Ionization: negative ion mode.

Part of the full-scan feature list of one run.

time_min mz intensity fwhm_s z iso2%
17.67 485.270 4.3e1 11 - -
17.69 452.903 6.2e1 6 - -
17.69 588.875 4.3e1 7 - -
17.70 316.937 8.2e1 7 - -
17.70 384.922 5.7e1 7 - -
17.70 520.890 5.5e1 8 - -
17.72 112.980 2.2e2 82 - -
17.72 248.950 1.1e2 8 - -
17.72 759.596 4.7e1 43 - -
17.72 180.967 3.7e1 7 - -
17.74 805.594 1.3e2 48 1 -
17.74 593.135 6.2e1 8 - -
17.82 723.548 7.6e1 5 - -
17.82 717.555 6.1e1 9 - -
17.84 496.710 8.7e1 4 - -
17.84 270.855 7.3e1 6 - -
17.86 122.963 8.9e1 10 - -
17.87 103.915 3.1e1 9 - -
17.91 259.814 3.2e1 10 - -
17.92 636.561 4.7e1 8 - -
17.94 307.845 5.9e1 9 - -
17.94 401.695 3.2e1 4 - -
17.96 161.887 1.3e2 10 - -
17.96 146.892 6.2e1 27 - -
17.96 215.817 3.8e1 15 - -
17.96 189.881 3.3e1 15 - -
17.96 336.843 3.2e1 6 - -
17.97 358.707 8.2e1 21 - -
17.97 554.601 6.5e1 6 - -
17.97 600.556 5.6e1 8 - -
17.97 144.891 4.5e1 26 - -
17.97 356.701 4.4e1 9 - -
17.97 670.549 4.3e1 8 - -
17.97 244.850 3.2e1 14 - -
17.97 240.856 3.1e1 14 - -
17.99 357.704 6.7e1 12 - -
17.99 505.589 4.8e1 7 - -
17.99 187.881 4.5e1 18 - -
17.99 442.664 4.4e1 5 - -
17.99 400.688 4.3e1 6 - -
17.99 407.697 4.0e1 8 - -
17.99 355.702 3.9e1 16 - -
17.99 143.893 3.8e1 24 - -
17.99 142.890 3.1e1 27 - -
18.01 307.773 1.1e2 20 - -
18.01 310.773 8.2e1 36 - -
18.01 596.551 8.0e1 22 - -
18.01 520.597 7.2e1 4 - -
18.01 190.879 6.5e1 18 - -
18.01 479.658 5.2e1 8 - -
18.01 406.696 4.9e1 23 - -
18.01 708.497 4.7e1 10 - -
18.01 188.879 4.0e1 15 - -
18.01 745.473 3.2e1 8 - -
18.03 449.670 9.1e1 5 - -
18.03 300.775 7.6e1 34 - -
18.03 519.585 7.3e1 15 - -
18.03 453.671 6.3e1 15 - -
18.03 548.576 6.0e1 18 - -
18.03 664.485 6.0e1 12 - -
18.03 515.588 5.7e1 11 - -
18.03 663.486 5.3e1 8 - -
18.03 356.709 4.7e1 14 - -
18.03 661.469 4.2e1 12 - -
18.03 296.777 4.2e1 7 - -
18.04 304.773 1.7e2 33 - -
18.04 448.658 1.1e2 16 - -
18.04 599.558 7.9e1 10 - -
18.04 445.660 7.4e1 16 - -
18.04 446.661 6.7e1 20 - -
18.04 666.498 6.4e1 8 - -
18.04 590.548 6.3e1 17 - -
18.04 588.552 5.8e1 8 - -
18.04 299.780 5.8e1 12 - -
18.04 549.580 5.0e1 21 - -
18.04 581.544 4.8e1 9 - -
18.04 437.658 4.8e1 11 - -
18.04 547.581 4.4e1 7 - -
18.04 140.893 4.2e1 17 - -
18.04 403.700 4.2e1 22 - -
18.04 184.883 4.1e1 19 - -
18.04 375.710 3.9e1 11 - -
18.04 743.443 3.8e1 12 - -
18.04 695.468 3.4e1 12 - -
18.04 148.895 3.1e1 39 - -
18.06 302.772 1.5e2 29 - -
18.06 593.555 9.1e1 14 - -
18.06 591.547 7.7e1 16 - -
18.06 359.704 7.6e1 17 - -
18.06 595.561 7.1e1 8 - -
18.06 404.695 5.8e1 18 - -
18.06 433.647 5.5e1 15 - -
18.06 506.593 5.3e1 14 - -
18.06 365.711 5.0e1 8 - -
18.06 524.594 4.0e1 10 - -
18.06 809.393 3.2e1 9 - -
18.08 306.772 1.6e2 32 - -
18.08 305.774 1.3e2 18 - -
18.08 303.771 9.4e1 22 - -
18.08 361.706 9.3e1 20 - -
